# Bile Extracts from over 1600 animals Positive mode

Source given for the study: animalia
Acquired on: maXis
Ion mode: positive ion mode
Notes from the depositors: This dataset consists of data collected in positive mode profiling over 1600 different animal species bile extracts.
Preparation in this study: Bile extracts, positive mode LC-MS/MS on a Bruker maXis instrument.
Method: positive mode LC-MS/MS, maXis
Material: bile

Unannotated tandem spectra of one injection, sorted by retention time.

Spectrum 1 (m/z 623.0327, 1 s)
623.0302 / 100, 540.0061 / 90, 477.9890 / 39, 558.0132 / 32, 475.9907 / 20, 393.9695 / 19, 455.9841 / 16, 413.9719 / 13, 415.9703 / 12, 541.0071 / 12, 331.9502 / 10, 289.9436 / 7, 457.9871 / 7, 351.9559 / 6, 353.9574 / 6, 287.9451 / 5, 309.9488 / 4, 291.9371 / 4, 559.0226 / 4, 391.9717 / 4, 311.9491 / 4, 290.9273 / 4

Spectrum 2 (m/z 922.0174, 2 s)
922.0140 / 100, 645.0439 / 4, 413.2598 / 3

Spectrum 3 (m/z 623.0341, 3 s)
623.0333 / 100, 540.0060 / 99, 477.9883 / 46, 558.0169 / 32, 393.9705 / 25, 475.9947 / 23, 455.9875 / 21, 415.9738 / 19, 413.9729 / 17, 541.0084 / 13, 331.9507 / 12, 351.9623 / 9, 289.9450 / 6, 457.9813 / 6, 353.9497 / 5, 559.0201 / 5, 478.9870 / 5, 373.9616 / 4, 125.9905 / 4, 333.9471 / 4, 274.9297 / 4, 395.9622 / 4

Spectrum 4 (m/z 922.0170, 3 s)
922.0181 / 100, 867.3795 / 3, 155.9908 / 3, 542.5505 / 3, 790.0244 / 3, 677.9373 / 3

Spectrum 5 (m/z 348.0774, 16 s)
221.0184 / 100, 280.0905 / 21, 104.1082 / 16, 222.0201 / 6, 198.9736 / 5, 281.0938 / 2, 105.1127 / 2

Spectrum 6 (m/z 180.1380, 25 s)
121.0637 / 100, 103.0561 / 82, 122.0719 / 16, 121.0390 / 12, 104.0623 / 8, 148.0749 / 5, 153.1210 / 5, 131.0659 / 4

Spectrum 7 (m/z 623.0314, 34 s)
540.0082 / 100, 623.0323 / 84, 477.9869 / 34, 558.0169 / 34, 393.9708 / 28, 475.9932 / 26, 455.9854 / 20, 413.9760 / 15, 331.9550 / 13, 415.9724 / 13, 541.0124 / 10, 351.9599 / 9, 289.9402 / 8, 269.9391 / 8, 395.9705 / 7, 457.9798 / 7, 353.9569 / 6, 291.9402 / 5, 478.9901 / 5, 287.9447 / 4, 333.9464 / 4, 559.0288 / 4

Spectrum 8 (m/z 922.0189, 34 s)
922.0144 / 100, 104.1094 / 11, 280.0891 / 8, 790.0291 / 5, 506.0074 / 4, 432.0284 / 4, 537.2350 / 4, 327.1107 / 4

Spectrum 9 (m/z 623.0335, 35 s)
540.0057 / 100, 623.0325 / 91, 477.9893 / 35, 558.0156 / 33, 393.9716 / 24, 475.9950 / 21, 455.9878 / 20, 413.9798 / 17, 541.0109 / 15, 415.9721 / 13, 351.9587 / 12, 331.9556 / 11, 289.9406 / 7, 457.9849 / 7, 478.9847 / 7, 353.9598 / 6, 125.9905 / 5, 329.9581 / 5, 411.9793 / 4, 373.9684 / 4, 311.9483 / 4, 395.9681 / 4

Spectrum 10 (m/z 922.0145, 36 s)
922.0171 / 100, 790.0067 / 8, 366.1047 / 6, 280.0990 / 6, 297.1075 / 6, 517.0416 / 5, 106.1171 / 5, 365.0984 / 5, 840.9319 / 4

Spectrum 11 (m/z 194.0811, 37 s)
176.0707 / 100, 146.0578 / 35, 194.0808 / 27, 177.0762 / 15, 118.0624 / 9, 164.0700 / 6, 107.0470 / 5, 178.0818 / 5, 117.0620 / 5, 147.0683 / 4, 176.0285 / 4, 135.0426 / 4, 149.0857 / 4, 192.1058 / 3, 120.0440 / 3, 175.0873 / 3, 127.0629 / 3, 149.0544 / 3, 136.0794 / 3, 122.0615 / 2, 107.0710 / 2, 150.0576 / 2

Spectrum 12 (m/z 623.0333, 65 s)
540.0059 / 100, 623.0319 / 100, 477.9912 / 42, 558.0160 / 39, 475.9909 / 24, 455.9864 / 20, 393.9688 / 20, 415.9710 / 16, 331.9548 / 16, 541.0105 / 15, 413.9751 / 12, 351.9554 / 8, 478.9846 / 7, 353.9587 / 6, 289.9410 / 6, 457.9802 / 6, 329.9569 / 5, 287.9500 / 5, 559.0240 / 5, 395.9701 / 5, 245.9392 / 5, 290.9256 / 5

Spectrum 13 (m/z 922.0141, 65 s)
922.0219 / 100, 686.4768 / 3, 383.1344 / 3, 385.1042 / 3, 790.9948 / 3

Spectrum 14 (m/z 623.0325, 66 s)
540.0076 / 100, 623.0302 / 93, 477.9882 / 41, 558.0167 / 37, 393.9696 / 24, 475.9939 / 22, 455.9874 / 19, 413.9779 / 13, 541.0109 / 12, 415.9762 / 12, 351.9619 / 11, 331.9569 / 9, 289.9441 / 8, 457.9803 / 7, 478.9705 / 6, 291.9307 / 5, 287.9467 / 5, 329.9540 / 5, 353.9560 / 5, 333.9498 / 4, 373.9676 / 4, 395.9672 / 4

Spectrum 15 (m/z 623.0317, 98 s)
540.0066 / 100, 623.0298 / 88, 477.9877 / 41, 558.0162 / 29, 475.9951 / 24, 393.9679 / 23, 455.9864 / 17, 413.9758 / 16, 415.9753 / 15, 541.0090 / 15, 331.9515 / 14, 351.9626 / 10, 289.9419 / 7, 353.9572 / 7, 457.9824 / 6, 287.9468 / 6, 559.0175 / 5, 291.9395 / 5, 391.9731 / 5, 329.9591 / 5, 349.9679 / 4, 478.9837 / 4

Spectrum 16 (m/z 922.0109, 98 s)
922.0182 / 100, 789.9980 / 5, 677.9069 / 5, 622.0287 / 3, 461.0878 / 3, 263.0819 / 3, 651.8118 / 3

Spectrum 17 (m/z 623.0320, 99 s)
540.0074 / 100, 623.0306 / 97, 477.9884 / 39, 558.0161 / 33, 475.9915 / 24, 393.9655 / 20, 455.9877 / 19, 413.9781 / 17, 331.9527 / 15, 415.9728 / 14, 541.0076 / 13, 351.9575 / 9, 289.9413 / 7, 287.9524 / 6, 457.9841 / 6, 333.9475 / 5, 478.9776 / 5, 269.9378 / 5, 353.9546 / 5, 290.9277 / 5, 395.9685 / 4, 125.9914 / 4

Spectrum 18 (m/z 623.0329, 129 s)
623.0323 / 100, 540.0054 / 98, 477.9901 / 42, 558.0197 / 31, 393.9691 / 25, 475.9934 / 20, 455.9842 / 19, 413.9789 / 14, 415.9717 / 13, 541.0087 / 13, 331.9529 / 10, 351.9575 / 9, 289.9455 / 7, 478.9861 / 7, 457.9836 / 7, 559.0175 / 6, 353.9540 / 6, 373.9646 / 5, 291.9416 / 5, 395.9679 / 5, 391.9780 / 5, 329.9546 / 5

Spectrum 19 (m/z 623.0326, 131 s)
623.0322 / 100, 540.0033 / 96, 477.9898 / 40, 558.0168 / 33, 475.9914 / 26, 455.9871 / 22, 393.9707 / 21, 413.9768 / 15, 415.9733 / 13, 331.9544 / 12, 541.0043 / 10, 351.9597 / 10, 457.9826 / 9, 289.9412 / 7, 478.9833 / 6, 353.9553 / 6, 329.9539 / 6, 269.9357 / 5, 373.9599 / 5, 125.9908 / 5, 287.9449 / 5, 395.9594 / 4

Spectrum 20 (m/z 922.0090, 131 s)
922.0112 / 100, 677.9669 / 4, 715.0684 / 4

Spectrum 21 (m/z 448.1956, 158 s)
286.1426 / 100, 287.1433 / 33, 448.2004 / 30, 255.1018 / 21, 161.0626 / 10, 107.0509 / 8, 256.1040 / 8, 143.0532 / 6, 179.0875 / 5, 178.0903 / 4, 178.0681 / 4, 164.1052 / 4, 287.0935 / 3, 288.0529 / 3, 250.0733 / 3, 305.1062 / 3, 151.0833 / 3, 288.1508 / 3, 331.2131 / 3, 268.1291 / 3, 150.0910 / 3, 281.1230 / 3

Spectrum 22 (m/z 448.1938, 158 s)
286.1402 / 100, 287.1449 / 27, 448.1960 / 25, 255.0993 / 14, 107.0521 / 10, 178.0874 / 6, 161.0571 / 6, 149.0642 / 4, 283.0869 / 4, 179.0904 / 3, 269.1069 / 3, 150.9949 / 3, 224.9982 / 3, 286.0470 / 3, 188.1143 / 2, 166.0839 / 2, 243.1107 / 2, 293.1031 / 2, 98.9781 / 2, 127.0427 / 2, 405.0829 / 2, 229.0594 / 2

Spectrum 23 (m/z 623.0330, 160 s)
540.0059 / 100, 623.0308 / 93, 558.0135 / 34, 477.9882 / 33, 393.9676 / 22, 475.9905 / 21, 455.9851 / 19, 415.9711 / 15, 331.9536 / 13, 413.9732 / 12, 541.0035 / 10, 351.9626 / 9, 457.9854 / 7, 289.9409 / 7, 287.9478 / 6, 478.9746 / 6, 333.9525 / 5, 353.9563 / 5, 290.9292 / 5, 329.9591 / 4, 269.9363 / 4, 602.0269 / 4

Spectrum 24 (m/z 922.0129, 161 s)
922.0126 / 100, 381.1071 / 16, 301.0731 / 14, 197.0809 / 14, 219.0611 / 7, 303.0688 / 4, 607.1047 / 4, 559.1652 / 3, 486.9912 / 3, 509.0626 / 3, 561.1979 / 3, 382.1109 / 3

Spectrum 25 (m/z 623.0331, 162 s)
623.0304 / 100, 540.0050 / 89, 477.9900 / 39, 558.0170 / 33, 475.9956 / 23, 393.9732 / 22, 455.9894 / 20, 413.9764 / 16, 415.9753 / 15, 541.0170 / 14, 331.9509 / 11, 289.9426 / 8, 457.9812 / 8, 353.9543 / 7, 351.9575 / 7, 478.9884 / 6, 333.9516 / 6, 290.9282 / 6, 559.0262 / 4, 269.9352 / 4, 391.9832 / 4, 329.9583 / 4

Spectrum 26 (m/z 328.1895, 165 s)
313.1294 / 100, 312.1278 / 49, 283.1327 / 46, 107.0482 / 42, 314.1346 / 25, 189.0875 / 24, 151.0752 / 23, 283.1026 / 21, 233.0348 / 16, 145.0608 / 14, 252.1186 / 13, 268.0984 / 12, 152.0731 / 12, 296.0825 / 12, 257.0851 / 11, 191.1092 / 10, 190.0960 / 10, 312.0853 / 10, 117.0678 / 9, 107.0275 / 9, 310.1039 / 9, 296.1217 / 9

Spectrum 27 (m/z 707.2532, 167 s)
707.2570 / 100, 545.1959 / 13, 644.0040 / 6, 219.0942 / 5, 546.1868 / 5, 421.1553 / 4, 266.1197 / 3, 602.0357 / 3, 336.1221 / 3, 175.1502 / 3, 455.1445 / 3, 598.2063 / 3, 705.1695 / 3, 636.1528 / 3

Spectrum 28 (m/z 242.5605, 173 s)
177.0551 / 100, 145.0259 / 52, 223.0850 / 33, 179.0234 / 19, 203.0203 / 19, 117.0352 / 14, 213.0090 / 11, 195.0952 / 10, 178.0582 / 10, 142.9992 / 9, 231.0147 / 9, 207.0147 / 9, 181.0726 / 8, 185.0141 / 8, 158.0596 / 7, 196.0868 / 6, 149.0610 / 6, 124.9892 / 5, 176.9970 / 5, 161.0181 / 5, 190.9892 / 4, 189.0022 / 4

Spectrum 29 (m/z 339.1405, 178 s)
265.0855 / 100, 297.1170 / 35, 237.0916 / 31, 192.1063 / 27, 233.0537 / 19, 190.0862 / 12, 205.0698 / 11, 325.1185 / 8, 168.0570 / 8, 263.0695 / 8, 282.0886 / 8, 237.0491 / 7, 107.0588 / 7, 296.1602 / 7, 252.0903 / 7, 264.0263 / 7, 222.0641 / 7, 294.1013 / 6, 337.1007 / 6, 249.0761 / 6, 193.1149 / 6, 147.1121 / 6

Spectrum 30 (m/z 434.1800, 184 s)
297.0735 / 100, 325.0685 / 69, 269.0782 / 63, 298.0772 / 41, 315.0880 / 36, 241.0862 / 29, 357.0945 / 28, 389.1176 / 26, 272.0667 / 20, 282.0536 / 16, 270.0814 / 15, 326.0782 / 15, 329.1083 / 14, 315.0463 / 14, 342.0759 / 13, 353.0702 / 11, 326.0566 / 10, 299.0797 / 10, 242.0883 / 9, 283.0626 / 9, 269.0411 / 9, 239.0772 / 9

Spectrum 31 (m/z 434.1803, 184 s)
269.0804 / 100, 297.0744 / 87, 315.0855 / 59, 325.0688 / 50, 357.0958 / 31, 298.0725 / 28, 342.0762 / 23, 389.1172 / 22, 241.0882 / 20, 329.0972 / 20, 287.0952 / 20, 326.0763 / 19, 343.0827 / 15, 272.0719 / 14, 226.0516 / 14, 320.0882 / 12, 185.0630 / 12, 384.1253 / 12, 316.0913 / 12, 269.0347 / 10, 227.0759 / 10, 239.0676 / 10

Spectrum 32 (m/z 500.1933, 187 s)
338.1360 / 100, 339.1367 / 29, 323.1153 / 26, 322.1100 / 18, 324.1199 / 13, 340.1510 / 13, 294.1140 / 11, 361.1127 / 10, 190.0854 / 10, 166.1008 / 9, 188.0292 / 9, 500.1952 / 9, 227.1388 / 6, 484.1038 / 6, 442.0466 / 6, 181.0163 / 6, 280.0980 / 6, 289.0304 / 6, 410.1798 / 6, 190.0486 / 6, 337.2024 / 6, 151.1105 / 6

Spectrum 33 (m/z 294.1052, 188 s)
224.0556 / 100, 222.0762 / 14, 225.0503 / 10, 210.0762 / 10, 211.0759 / 8, 275.0955 / 6, 196.0600 / 6, 239.0771 / 6, 292.1308 / 6, 192.0662 / 6, 180.0697 / 5, 122.0627 / 5, 263.2216 / 5, 222.0444 / 5, 191.1408 / 4, 210.0498 / 4, 181.0450 / 4, 235.0565 / 4, 270.0964 / 4, 258.0461 / 4, 243.0096 / 4, 212.1186 / 4

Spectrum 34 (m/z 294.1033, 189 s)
224.0562 / 100, 210.0758 / 15, 222.0722 / 15, 294.1049 / 9, 238.0736 / 8, 180.0644 / 8, 225.0576 / 7, 209.0683 / 7, 223.0795 / 5, 227.0407 / 5, 239.0836 / 4, 211.0784 / 4, 178.0796 / 3, 95.0928 / 3, 165.0841 / 3, 181.0425 / 3, 144.0501 / 2, 97.0275 / 2, 152.0723 / 2, 227.0830 / 2, 197.0359 / 2, 164.0688 / 2

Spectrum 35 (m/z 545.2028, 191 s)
545.2003 / 100, 420.2549 / 9, 320.0946 / 9, 515.1773 / 8, 211.1496 / 8, 456.1878 / 8, 302.1017 / 7, 297.0994 / 7, 383.1698 / 7, 484.2052 / 7, 439.1595 / 7, 336.1129 / 7, 96.0072 / 7, 152.0799 / 6, 348.1242 / 6, 202.0887 / 6, 383.1360 / 6, 371.1214 / 6, 185.0272 / 6, 241.1161 / 6, 275.2029 / 6, 499.2384 / 5

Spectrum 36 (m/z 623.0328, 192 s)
540.0068 / 100, 623.0327 / 93, 477.9884 / 41, 558.0215 / 36, 393.9689 / 24, 475.9938 / 24, 455.9888 / 21, 413.9765 / 18, 331.9522 / 15, 415.9691 / 13, 541.0095 / 12, 351.9620 / 7, 457.9807 / 7, 353.9579 / 6, 290.9236 / 6, 289.9398 / 6, 287.9460 / 6, 204.9746 / 6, 395.9618 / 6, 478.9782 / 5, 125.9905 / 5, 333.9444 / 5

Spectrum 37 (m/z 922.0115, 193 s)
922.0094 / 100, 790.0101 / 8, 336.1164 / 5, 349.1300 / 5, 397.1932 / 5, 701.1528 / 5, 809.2313 / 5, 177.0453 / 4, 889.2289 / 4

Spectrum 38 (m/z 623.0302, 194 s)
623.0309 / 100, 540.0058 / 95, 558.0190 / 39, 477.9876 / 36, 393.9712 / 24, 475.9930 / 22, 455.9887 / 19, 415.9696 / 15, 541.0028 / 12, 413.9788 / 12, 331.9530 / 12, 351.9550 / 8, 457.9803 / 7, 289.9425 / 7, 291.9389 / 6, 287.9519 / 6, 353.9555 / 5, 559.0186 / 5, 269.9397 / 5, 478.9778 / 5, 329.9550 / 4, 411.9809 / 4

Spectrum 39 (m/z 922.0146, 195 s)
922.0154 / 100, 470.1112 / 15, 471.1213 / 15, 469.1047 / 13, 379.0827 / 8, 621.1160 / 6, 471.0238 / 5, 449.0454 / 5, 472.1148 / 5, 341.1006 / 5, 459.0643 / 5, 486.0506 / 4, 430.1102 / 4

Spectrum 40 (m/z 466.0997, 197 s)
451.0989 / 100, 338.1336 / 49, 336.1154 / 40, 319.0543 / 38, 379.0731 / 32, 419.0573 / 20, 327.0699 / 18, 349.0754 / 18, 192.1026 / 18, 339.1340 / 18, 328.0910 / 17, 297.0612 / 16, 337.1049 / 16, 153.1281 / 15, 433.0965 / 15, 323.0975 / 14, 334.1078 / 11, 275.0993 / 10, 405.0412 / 10, 390.0873 / 10, 431.0677 / 10, 182.0808 / 10

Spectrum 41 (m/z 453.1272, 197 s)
453.1261 / 100, 338.1369 / 56, 336.1229 / 34, 393.1068 / 27, 323.1090 / 14, 339.1352 / 10, 321.0923 / 9, 349.1178 / 8, 337.1136 / 8, 322.1022 / 8, 394.1091 / 7, 391.0927 / 6, 376.1034 / 5, 450.1512 / 5, 347.0929 / 4, 320.0950 / 4, 451.1603 / 4, 435.1111 / 4, 375.0968 / 3, 294.1111 / 3, 338.0261 / 3, 331.1031 / 3

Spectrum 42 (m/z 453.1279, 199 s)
336.1235 / 100, 338.1373 / 95, 453.1276 / 57, 337.1234 / 43, 339.1421 / 23, 323.1141 / 23, 320.0922 / 22, 393.1080 / 18, 322.1112 / 17, 321.0952 / 15, 450.1431 / 12, 451.1576 / 8, 292.0945 / 7, 349.1202 / 6, 324.1158 / 6, 391.1333 / 5, 293.0959 / 5, 391.0836 / 5, 294.1234 / 4, 306.0715 / 4, 375.0822 / 4, 394.1042 / 4

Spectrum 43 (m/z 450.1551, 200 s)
336.1217 / 100, 338.1370 / 24, 337.1237 / 19, 450.1524 / 15, 321.0934 / 12, 320.0912 / 9, 323.1125 / 7, 322.1039 / 7, 334.1047 / 5, 297.0756 / 4, 292.0895 / 4, 336.0482 / 4, 393.1098 / 3, 339.1400 / 3, 298.0697 / 2, 306.0709 / 2

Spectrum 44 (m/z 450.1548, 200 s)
336.1211 / 100, 337.1267 / 26, 450.1533 / 24, 334.1062 / 21, 338.1367 / 20, 321.0987 / 16, 320.0912 / 12, 322.1063 / 6, 323.1125 / 5, 297.0751 / 5, 292.1020 / 4, 339.1447 / 4, 335.1071 / 3, 298.0836 / 3, 319.0795 / 3, 306.0814 / 3, 335.0692 / 2

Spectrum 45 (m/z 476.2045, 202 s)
336.1169 / 100, 265.1217 / 97, 288.1237 / 96, 251.1109 / 90, 151.0728 / 73, 338.1335 / 66, 320.0889 / 64, 189.0886 / 61, 337.1291 / 41, 243.0999 / 35, 309.1185 / 35, 311.1235 / 35, 188.0803 / 29, 216.1013 / 26, 250.1058 / 25, 201.0885 / 23, 309.1013 / 23, 322.1068 / 23, 432.1913 / 23, 190.0926 / 22, 137.0640 / 22, 432.1546 / 21

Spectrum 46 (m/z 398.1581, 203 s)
398.1581 / 100, 352.1183 / 63, 350.1342 / 24, 149.0655 / 15, 354.1279 / 14, 353.1277 / 12, 177.0577 / 12, 324.1258 / 9, 176.0809 / 9, 354.0937 / 7, 383.1383 / 7, 396.1506 / 7, 351.1183 / 6, 317.1095 / 6, 336.1182 / 6, 136.0585 / 6, 323.1012 / 6, 278.0688 / 5, 381.1158 / 5, 353.0471 / 5, 355.1344 / 5, 338.1237 / 5

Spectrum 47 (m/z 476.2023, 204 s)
476.2001 / 100, 336.1204 / 75, 151.0759 / 28, 189.0927 / 22, 251.1047 / 21, 265.1246 / 20, 288.1273 / 19, 320.0918 / 19, 338.1416 / 18, 321.1000 / 16, 201.0914 / 10, 337.1234 / 10, 288.0883 / 9, 326.1356 / 9, 289.1231 / 8, 211.0775 / 8, 174.0660 / 8, 252.1132 / 8, 432.2146 / 8, 309.1196 / 8, 243.0947 / 7, 311.1303 / 7

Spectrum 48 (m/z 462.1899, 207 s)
324.1215 / 100, 325.1232 / 22, 309.0949 / 12, 320.0954 / 10, 336.1257 / 9, 308.0846 / 8, 280.1008 / 7, 320.0680 / 4, 334.0978 / 4, 326.1304 / 4, 322.1095 / 3, 169.1084 / 3, 310.0967 / 3, 352.1542 / 3, 292.0944 / 3, 158.0790 / 3, 401.1748 / 2, 321.1012 / 2, 311.1325 / 2, 281.0114 / 2, 238.0917 / 2, 337.1250 / 2

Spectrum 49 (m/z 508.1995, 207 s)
508.1973 / 100, 336.1206 / 80, 337.1243 / 31, 338.1394 / 30, 350.1225 / 19, 321.0970 / 14, 203.0897 / 14, 324.1213 / 13, 492.1966 / 13, 506.1995 / 12, 320.0934 / 11, 201.0749 / 10, 228.0676 / 10, 202.0865 / 10, 297.1008 / 10, 434.2726 / 9, 192.0685 / 9, 490.1864 / 9, 114.0978 / 8, 189.0945 / 8, 176.0801 / 8, 219.1037 / 8

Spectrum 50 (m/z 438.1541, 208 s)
336.1217 / 100, 338.1324 / 19, 337.1237 / 18, 321.0947 / 18, 320.0891 / 11, 438.1541 / 8, 322.1024 / 6, 292.1015 / 6, 323.1092 / 5, 324.1211 / 4, 293.1110 / 3, 336.0175 / 3

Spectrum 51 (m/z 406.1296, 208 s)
320.0897 / 100, 321.0983 / 26, 336.1234 / 17, 320.0003 / 7, 334.1073 / 6, 337.1205 / 5, 322.0945 / 4, 205.0806 / 4, 338.1320 / 3, 372.1413 / 3, 323.1197 / 3, 292.0940 / 3, 245.0716 / 3, 246.0342 / 3, 404.1266 / 3, 404.0844 / 3, 192.0912 / 2, 326.1067 / 2, 223.0388 / 2, 280.1020 / 2, 321.0352 / 2, 339.0958 / 2

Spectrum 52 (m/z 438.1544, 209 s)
336.1216 / 100, 275.0526 / 19, 337.1263 / 19, 321.0991 / 18, 320.0907 / 15, 338.1355 / 11, 322.1045 / 9, 292.0897 / 6, 323.1130 / 5, 339.1374 / 4, 306.0768 / 3, 304.1019 / 3, 276.0559 / 2, 307.0818 / 2, 334.0894 / 2, 336.0210 / 2, 324.1210 / 2

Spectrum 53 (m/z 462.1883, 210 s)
324.1215 / 100, 325.1173 / 23, 462.1930 / 14, 309.0988 / 14, 320.0921 / 12, 336.1184 / 10, 309.0737 / 9, 322.0982 / 9, 334.1061 / 8, 308.0802 / 8, 280.1027 / 7, 238.0921 / 7, 318.0775 / 7, 460.1846 / 6, 285.0637 / 6, 310.1034 / 5, 325.0840 / 5, 321.0977 / 5, 334.0628 / 4, 459.1548 / 4, 185.0313 / 4, 337.1319 / 3

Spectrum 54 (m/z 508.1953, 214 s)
508.1950 / 100, 202.0873 / 48, 336.1219 / 41, 201.0898 / 12, 337.1286 / 10, 203.1004 / 9, 304.0793 / 9, 189.0882 / 8, 490.1797 / 7, 321.0977 / 5, 380.1458 / 5, 338.1332 / 5, 176.0675 / 4, 216.0658 / 4, 464.2084 / 4, 192.0641 / 4, 506.1874 / 4, 491.1862 / 3, 320.0955 / 3, 174.0669 / 3, 334.1041 / 3, 478.1941 / 2

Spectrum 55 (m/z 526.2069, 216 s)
526.2080 / 100, 202.0862 / 37, 336.1209 / 32, 524.2320 / 19, 218.1173 / 19, 432.1715 / 18, 189.0872 / 14, 433.1837 / 13, 337.1216 / 12, 201.0926 / 11, 220.0927 / 11, 352.1500 / 10, 524.1481 / 7, 338.1381 / 7, 320.1079 / 6, 307.0919 / 5, 321.1034 / 5, 203.1027 / 5, 434.1883 / 5, 174.0630 / 5, 176.0776 / 5, 203.0845 / 4

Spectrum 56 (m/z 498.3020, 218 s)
333.2236 / 100, 158.0800 / 52, 351.2307 / 44, 225.1293 / 36, 408.2498 / 30, 239.1432 / 27, 336.1198 / 24, 223.1551 / 21, 334.2258 / 21, 291.2021 / 20, 409.2551 / 19, 426.2631 / 19, 251.1766 / 19, 305.2325 / 18, 300.1622 / 17, 213.1261 / 15, 315.2128 / 15, 320.0877 / 15, 199.1085 / 14, 211.1539 / 14, 333.1588 / 14, 351.1963 / 13

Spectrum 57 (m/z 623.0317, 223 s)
540.0066 / 100, 623.0309 / 87, 477.9873 / 40, 558.0173 / 34, 475.9925 / 27, 393.9705 / 26, 455.9846 / 22, 415.9725 / 17, 413.9765 / 17, 331.9524 / 14, 541.0110 / 14, 351.9569 / 9, 457.9847 / 8, 289.9454 / 7, 478.9907 / 6, 291.9375 / 6, 333.9478 / 5, 353.9467 / 5, 329.9577 / 5, 311.9473 / 5, 373.9625 / 5, 395.9634 / 5

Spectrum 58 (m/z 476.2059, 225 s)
338.1369 / 100, 336.1204 / 56, 339.1419 / 19, 323.1139 / 16, 337.1247 / 14, 321.0973 / 9, 322.1055 / 8, 324.1194 / 7, 476.2043 / 6, 320.0916 / 5, 474.1885 / 5, 308.0930 / 3, 292.0960 / 3, 294.1126 / 3, 340.1402 / 2

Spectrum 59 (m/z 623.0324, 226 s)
540.0068 / 100, 623.0331 / 94, 477.9888 / 40, 558.0167 / 31, 475.9913 / 22, 393.9708 / 21, 455.9855 / 19, 413.9714 / 16, 541.0053 / 13, 331.9522 / 13, 415.9735 / 13, 351.9561 / 8, 457.9830 / 8, 353.9522 / 6, 478.9881 / 5, 125.9921 / 5, 352.9474 / 5, 289.9424 / 5, 291.9388 / 5, 559.0224 / 5, 329.9501 / 5, 311.9490 / 4

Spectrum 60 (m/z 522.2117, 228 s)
522.2115 / 100, 336.1220 / 46, 380.1471 / 21, 349.1295 / 11, 201.0898 / 10, 337.1291 / 9, 350.1411 / 8, 202.0884 / 8, 334.1094 / 7, 216.0635 / 7, 318.0909 / 7, 320.0830 / 6, 321.0992 / 6, 352.1548 / 5, 189.0944 / 5, 149.0564 / 4, 349.0912 / 4, 192.0647 / 4, 338.1278 / 4, 504.1952 / 4, 381.1384 / 4, 203.1106 / 3

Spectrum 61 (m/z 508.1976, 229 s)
336.1223 / 100, 202.0864 / 97, 508.1938 / 90, 176.0709 / 26, 337.1245 / 21, 490.1826 / 14, 270.0742 / 12, 203.0940 / 12, 460.1742 / 12, 320.0893 / 9, 321.0927 / 8, 338.1250 / 8, 446.1961 / 8, 189.0919 / 8, 304.0804 / 7, 272.0952 / 4, 177.0731 / 4, 201.0929 / 4, 491.1860 / 4, 506.1840 / 4, 279.1052 / 4, 174.0683 / 3

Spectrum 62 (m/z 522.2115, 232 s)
522.2110 / 100, 336.1243 / 34, 380.1482 / 18, 349.1275 / 13, 381.1502 / 8, 337.1260 / 7, 202.0871 / 7, 201.0914 / 5, 203.1018 / 5, 350.1335 / 4, 302.1071 / 3, 339.1405 / 3, 504.1848 / 3, 338.1320 / 3, 520.2771 / 3, 321.0918 / 3, 320.0897 / 3, 334.1066 / 2, 416.1288 / 2, 351.1275 / 2, 504.1572 / 2, 352.1493 / 2

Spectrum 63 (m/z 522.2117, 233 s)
522.2109 / 100, 336.1219 / 22, 380.1470 / 21, 349.1291 / 13, 202.0849 / 7, 201.0876 / 7, 350.1338 / 6, 337.1293 / 5, 381.1540 / 5, 321.0994 / 4, 492.1983 / 4, 203.1012 / 4, 504.1956 / 3, 216.0658 / 3, 334.1039 / 3, 220.1007 / 3, 376.1487 / 2, 520.2977 / 2, 378.1332 / 2, 242.0827 / 2, 520.2691 / 2, 338.1402 / 2
